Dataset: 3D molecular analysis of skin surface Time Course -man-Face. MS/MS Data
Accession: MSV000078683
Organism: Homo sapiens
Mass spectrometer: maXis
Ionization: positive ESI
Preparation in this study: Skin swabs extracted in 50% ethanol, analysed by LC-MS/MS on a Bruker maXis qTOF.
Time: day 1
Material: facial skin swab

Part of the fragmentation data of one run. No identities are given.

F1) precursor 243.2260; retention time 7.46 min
mass/charge | Abund
----- | -----
227.199 | 0.678
226.213 | 0.696
186.893 | 0.518
178.166 | 1.000
174.214 | 0.696
136.870 | 0.804
123.119 | 0.822
109.067 | 0.714
101.061 | 0.786

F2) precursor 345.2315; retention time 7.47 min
mass/charge | Abund
----- | -----
343.233 | 1.000
340.247 | 0.483
329.276 | 0.250
323.001 | 0.533
316.187 | 0.833
289.778 | 0.617
287.197 | 0.784
237.223 | 0.667
219.198 | 0.667
191.806 | 0.750
187.948 | 0.583
129.054 | 0.634
122.982 | 0.533

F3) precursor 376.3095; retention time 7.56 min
mass/charge | Abund
----- | -----
374.290 | 0.815
373.266 | 0.870
338.169 | 0.592
318.143 | 0.481
311.196 | 0.389
301.809 | 0.962
293.868 | 0.870
287.195 | 0.389
279.104 | 0.740
278.878 | 0.259
200.951 | 0.703
195.064 | 0.259
163.147 | 0.815
158.962 | 1.000
143.968 | 0.407
136.961 | 0.740

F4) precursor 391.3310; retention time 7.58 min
mass/charge | Abund
----- | -----
389.237 | 0.185
388.374 | 0.171
385.797 | 0.078
367.193 | 0.181
353.297 | 0.146
348.253 | 0.171
347.314 | 0.171
327.112 | 0.176
325.216 | 0.444
321.264 | 0.161
296.247 | 0.146
286.282 | 0.161
285.279 | 0.151
197.230 | 0.259
196.133 | 0.249
195.122 | 1.000
190.071 | 0.215
178.120 | 0.181
177.107 | 0.205
159.114 | 0.263
135.048 | 0.200
134.090 | 0.185
133.110 | 0.259
133.087 | 0.210
127.951 | 0.161
107.072 | 0.161
84.953 | 0.181

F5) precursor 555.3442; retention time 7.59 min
mass/charge | Abund
----- | -----
553.258 | 1.000
546.597 | 0.703
544.886 | 0.649
538.336 | 0.756
535.731 | 0.581
535.417 | 0.473
519.352 | 0.568
511.837 | 0.540
487.193 | 0.527
473.435 | 0.324
439.253 | 0.500
430.913 | 0.419
404.285 | 0.392
338.703 | 0.500
336.929 | 0.378
327.271 | 0.432
315.239 | 0.824
313.274 | 0.405
313.218 | 0.432
304.227 | 0.460
303.228 | 0.716
277.169 | 0.608
247.129 | 0.743
226.938 | 0.432
221.858 | 0.608
215.144 | 0.973
188.100 | 0.824
124.002 | 0.675

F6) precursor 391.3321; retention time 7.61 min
mass/charge | Abund
----- | -----
389.313 | 0.226
389.240 | 0.232
388.834 | 0.213
381.265 | 0.348
374.838 | 0.250
337.990 | 0.274
332.274 | 0.323
326.272 | 0.189
326.210 | 0.171
325.298 | 0.311
325.270 | 0.274
325.237 | 0.207
315.802 | 0.262
307.198 | 0.207
303.284 | 0.219
285.290 | 0.244
241.246 | 0.268
216.025 | 0.342
195.121 | 1.000
177.110 | 0.342
151.090 | 0.195
150.096 | 0.195
150.027 | 0.293
134.090 | 0.213
133.090 | 0.354
127.149 | 0.287
121.978 | 0.061
112.007 | 0.287

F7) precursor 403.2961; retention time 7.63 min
mass/charge | Abund
----- | -----
401.338 | 0.128
385.356 | 0.065
371.355 | 0.061
358.306 | 0.053
334.279 | 0.051
334.206 | 0.047
172.142 | 0.146
171.139 | 1.000
125.150 | 0.058
91.086 | 0.065

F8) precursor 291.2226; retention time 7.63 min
mass/charge | Abund
----- | -----
289.132 | 0.808
285.206 | 0.846
275.202 | 0.288
273.264 | 0.865
269.137 | 0.577
220.937 | 1.000

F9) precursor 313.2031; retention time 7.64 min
mass/charge | Abund
----- | -----
311.287 | 0.694
311.108 | 0.510
283.813 | 0.817
268.224 | 0.715
263.089 | 0.837
239.980 | 0.939
235.203 | 0.306
233.220 | 0.715
210.936 | 1.000
163.149 | 0.857
148.879 | 0.592
77.978 | 0.653

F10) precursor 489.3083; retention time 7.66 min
mass/charge | Abund
----- | -----
487.442 | 0.293
487.352 | 1.000
487.302 | 0.242
487.240 | 0.333
486.246 | 0.525
483.719 | 0.232
475.373 | 0.343
451.357 | 0.293
449.984 | 0.333
442.275 | 0.596
425.276 | 0.323
421.255 | 0.263
416.323 | 0.222
398.762 | 0.121
267.702 | 0.162
265.107 | 0.454
251.090 | 0.263
232.118 | 0.343
201.815 | 0.050
175.013 | 0.333
109.100 | 0.202

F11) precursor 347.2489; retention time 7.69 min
mass/charge | Abund
----- | -----
345.245 | 0.816
344.139 | 0.551
326.325 | 0.551
324.157 | 0.592
291.228 | 0.755
209.118 | 0.694
190.016 | 1.000

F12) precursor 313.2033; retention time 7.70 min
mass/charge | Abund
----- | -----
311.262 | 0.628
275.277 | 0.843
265.227 | 0.667
251.232 | 0.725
249.215 | 0.608
234.221 | 0.824
213.862 | 0.588
188.857 | 0.294
136.114 | 1.000

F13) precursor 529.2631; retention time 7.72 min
mass/charge | Abund
----- | -----
527.317 | 0.644
526.851 | 0.575
523.042 | 0.493
511.600 | 0.589
492.399 | 0.480
462.188 | 0.452
450.403 | 0.630
426.316 | 0.425
425.318 | 0.507
420.893 | 0.672
387.230 | 0.493
373.098 | 0.822
372.268 | 0.562
361.276 | 0.548
352.269 | 0.425
351.216 | 0.672
316.290 | 0.425
295.163 | 0.548
235.133 | 0.397
226.953 | 0.534
209.119 | 0.521
181.087 | 0.480
180.113 | 0.480
153.125 | 0.411
142.939 | 1.000
140.895 | 0.493
140.126 | 0.672
102.110 | 0.548

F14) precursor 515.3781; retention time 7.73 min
mass/charge | Abund
----- | -----
513.413 | 0.158
513.355 | 1.000
512.347 | 0.135
456.320 | 0.260
450.196 | 0.149
449.415 | 0.167
449.179 | 0.340
445.298 | 0.205
439.263 | 0.144
429.296 | 0.214
413.304 | 0.144
407.281 | 0.191
397.260 | 0.158
387.238 | 0.140
381.296 | 0.195
376.701 | 0.163
371.205 | 0.158
357.206 | 0.195
354.259 | 0.186
353.147 | 0.158
309.279 | 0.177
308.883 | 0.167
289.172 | 0.177
279.165 | 0.140
275.179 | 0.181
226.950 | 0.153
204.829 | 0.228
200.109 | 0.205

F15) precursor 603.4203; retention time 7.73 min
mass/charge | Abund
----- | -----
601.487 | 0.410
601.418 | 0.373
600.486 | 0.422
600.452 | 0.313
583.043 | 0.386
576.420 | 0.313
569.555 | 0.422
563.457 | 0.349
561.354 | 0.373
559.351 | 0.337
549.310 | 0.434
537.904 | 0.482
495.309 | 0.361
486.310 | 0.530
485.314 | 0.651
466.180 | 0.337
432.349 | 0.566
388.928 | 0.361
347.200 | 0.398
340.913 | 0.506
334.272 | 0.458
329.197 | 0.458
326.228 | 0.337
325.294 | 0.627
314.219 | 0.530
313.213 | 1.000
307.189 | 0.506
277.143 | 0.494

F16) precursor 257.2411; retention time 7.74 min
mass/charge | Abund
----- | -----
255.271 | 0.385
229.216 | 0.615
215.267 | 0.110
215.200 | 0.396
191.181 | 0.549
181.159 | 0.418
139.105 | 0.450
121.100 | 1.000
119.877 | 0.374
109.102 | 0.538
101.065 | 0.385

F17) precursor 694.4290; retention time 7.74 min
mass/charge | Abund
----- | -----
692.485 | 0.777
691.959 | 0.406
691.485 | 1.000
684.590 | 0.241
683.947 | 0.205
683.467 | 0.192
673.693 | 0.165
667.858 | 0.205
658.381 | 0.312
657.355 | 0.161
639.743 | 0.174
614.031 | 0.147
580.684 | 0.188
542.255 | 0.170
499.147 | 0.147
490.880 | 0.161
391.211 | 0.170
385.157 | 0.308
377.203 | 0.183
375.276 | 0.277
371.252 | 0.152
282.272 | 0.174
272.855 | 0.156
267.718 | 0.237
265.165 | 0.152
165.092 | 0.201

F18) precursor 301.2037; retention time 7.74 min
mass/charge | Abund
----- | -----
299.259 | 0.500
299.197 | 0.439
276.272 | 1.000
260.027 | 0.281
258.253 | 0.573
253.214 | 0.341
247.167 | 0.341
243.221 | 0.573
240.235 | 0.439
225.226 | 0.439
224.209 | 0.671
222.870 | 0.463
222.226 | 0.402
213.062 | 0.524
171.141 | 0.536
123.108 | 0.549
121.885 | 0.476

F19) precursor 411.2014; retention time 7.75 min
mass/charge | Abund
----- | -----
409.294 | 0.720
408.285 | 0.580
408.229 | 0.360
406.301 | 0.660
392.220 | 0.360
380.255 | 0.960
379.770 | 0.880
379.242 | 1.000
364.027 | 0.360
353.123 | 0.300
345.238 | 0.640
345.136 | 0.960
327.158 | 0.620
325.204 | 0.880
313.209 | 0.760
301.225 | 0.540
278.207 | 0.760
273.082 | 0.640
261.171 | 0.680
250.189 | 0.160
250.010 | 0.580
246.176 | 0.560
231.152 | 0.760
223.185 | 0.880
220.168 | 0.840
178.994 | 0.100
142.941 | 0.700
131.086 | 0.740

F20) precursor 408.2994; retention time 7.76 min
mass/charge | Abund
----- | -----
408.305 | 0.149
406.352 | 0.214
406.292 | 0.209
405.162 | 0.124
378.367 | 0.080
362.300 | 0.159
337.247 | 0.189
310.244 | 0.134
305.060 | 0.095
266.171 | 0.423
251.180 | 0.468
250.178 | 1.000
249.214 | 0.204
249.157 | 0.244
241.084 | 0.194
237.786 | 0.139
235.127 | 0.239
231.839 | 0.114
222.181 | 0.333
221.250 | 0.085
221.179 | 0.458
206.158 | 0.154
192.145 | 0.204
186.105 | 0.279
185.877 | 0.194
156.111 | 0.055
136.079 | 0.199
109.052 | 0.249

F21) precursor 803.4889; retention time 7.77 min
mass/charge | Abund
----- | -----
801.447 | 0.371
799.526 | 0.467
762.464 | 0.438
760.514 | 0.305
738.469 | 0.343
737.536 | 0.295
737.491 | 0.276
736.510 | 1.000
735.516 | 0.657
733.831 | 0.343
709.452 | 0.286
694.256 | 0.381
674.627 | 0.333
637.529 | 0.495
585.417 | 0.314
560.117 | 0.267
533.236 | 0.295
525.028 | 0.400
493.352 | 0.295
474.357 | 0.362
430.905 | 0.276
420.907 | 0.305
351.081 | 0.333
260.024 | 0.276
251.090 | 0.371
162.938 | 0.362
110.064 | 0.276
105.926 | 0.381

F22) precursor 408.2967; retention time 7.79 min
mass/charge | Abund
----- | -----
406.301 | 0.241
405.339 | 0.284
366.282 | 0.388
365.312 | 0.250
362.972 | 0.095
362.294 | 0.336
351.283 | 0.354
326.185 | 0.414
301.218 | 0.216
297.129 | 0.414
270.962 | 0.328
270.078 | 0.138
267.168 | 0.345
251.177 | 0.293
250.181 | 0.345
221.172 | 1.000
200.982 | 0.069
183.012 | 0.293
169.100 | 0.422
146.991 | 0.396
125.121 | 0.422

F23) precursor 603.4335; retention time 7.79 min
mass/charge | Abund
----- | -----
600.739 | 0.350
593.008 | 0.615
582.739 | 0.518
582.379 | 0.482
576.424 | 0.301
571.451 | 0.482
568.913 | 0.458
555.873 | 0.410
553.876 | 0.615
543.136 | 0.350
539.127 | 0.482
533.132 | 0.410
501.979 | 0.470
489.307 | 1.000
396.865 | 0.434
362.965 | 0.386
351.234 | 0.410
347.221 | 0.494
337.273 | 0.506
329.999 | 0.482
323.731 | 0.482
294.944 | 0.350
293.060 | 0.458
263.127 | 0.386
237.109 | 0.579
207.926 | 0.458
198.967 | 0.651
161.117 | 0.603

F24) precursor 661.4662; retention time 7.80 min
mass/charge | Abund
----- | -----
659.593 | 0.211
659.461 | 0.242
659.393 | 0.180
659.352 | 0.196
658.897 | 0.180
658.408 | 0.263
657.871 | 0.227
630.414 | 0.216
629.919 | 0.191
629.403 | 0.361
628.899 | 0.577
628.403 | 1.000
627.415 | 0.175
597.529 | 0.201
573.294 | 0.196
557.380 | 0.201
494.357 | 0.227
361.748 | 0.175
354.176 | 0.201
346.239 | 0.206
322.239 | 0.196
299.201 | 0.263
226.956 | 0.180
225.038 | 0.227
181.113 | 0.196
173.151 | 0.180
152.033 | 0.216
142.993 | 0.175

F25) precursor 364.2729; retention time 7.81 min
mass/charge | Abund
----- | -----
362.245 | 0.128
361.961 | 0.179
361.726 | 0.292
361.333 | 0.220
361.280 | 0.190
349.164 | 0.215
345.325 | 0.149
335.926 | 0.179
330.683 | 0.241
324.272 | 0.318
323.248 | 0.554
322.329 | 0.159
322.236 | 1.000
322.057 | 0.185
317.186 | 0.164
316.966 | 0.159
307.224 | 0.246
294.152 | 0.128
279.062 | 0.159
239.040 | 0.138
226.954 | 0.256
224.812 | 0.174
196.789 | 0.246
192.880 | 0.133
181.985 | 0.241
158.965 | 0.231

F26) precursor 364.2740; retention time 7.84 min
mass/charge | Abund
----- | -----
364.279 | 1.000
362.277 | 0.082
362.245 | 0.077
347.244 | 0.057
322.243 | 0.063
318.989 | 0.052
304.231 | 0.059
291.278 | 0.028
272.967 | 0.042
250.101 | 0.059
246.198 | 0.085
208.141 | 0.009
173.138 | 0.077
167.085 | 0.092
110.906 | 0.056
87.979 | 0.066

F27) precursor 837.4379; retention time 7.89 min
mass/charge | Abund
----- | -----
835.887 | 0.484
835.611 | 0.562
835.536 | 0.484
834.506 | 0.469
833.512 | 0.516
833.179 | 0.844
806.097 | 0.672
770.846 | 0.484
737.557 | 0.484
718.504 | 0.469
717.518 | 0.516
702.856 | 0.500
678.490 | 0.735
650.434 | 0.562
634.881 | 1.000
533.356 | 0.469
488.862 | 0.453
459.214 | 0.516
431.897 | 0.562
430.918 | 0.562
343.323 | 0.453
320.901 | 0.516
319.160 | 0.484
301.201 | 0.547
244.122 | 0.594
226.949 | 0.938
158.972 | 0.562
149.136 | 0.735

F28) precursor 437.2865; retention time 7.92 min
mass/charge | Abund
----- | -----
435.407 | 0.659
435.333 | 0.955
435.299 | 0.864
435.192 | 0.614
390.263 | 0.545
354.299 | 0.750
303.154 | 1.000
300.859 | 0.682
281.286 | 0.523
261.248 | 0.500

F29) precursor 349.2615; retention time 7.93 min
mass/charge | Abund
----- | -----
347.255 | 1.000
347.184 | 0.940
301.211 | 0.500
289.246 | 0.840
244.178 | 0.980
222.267 | 0.200
162.842 | 0.240
133.092 | 0.360

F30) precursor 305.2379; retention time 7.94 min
mass/charge | Abund
----- | -----
305.241 | 1.000
303.155 | 0.220
287.235 | 0.162
268.852 | 0.099
265.898 | 0.204
261.901 | 0.188
237.111 | 0.167
231.088 | 0.272
210.164 | 0.178
142.071 | 0.199
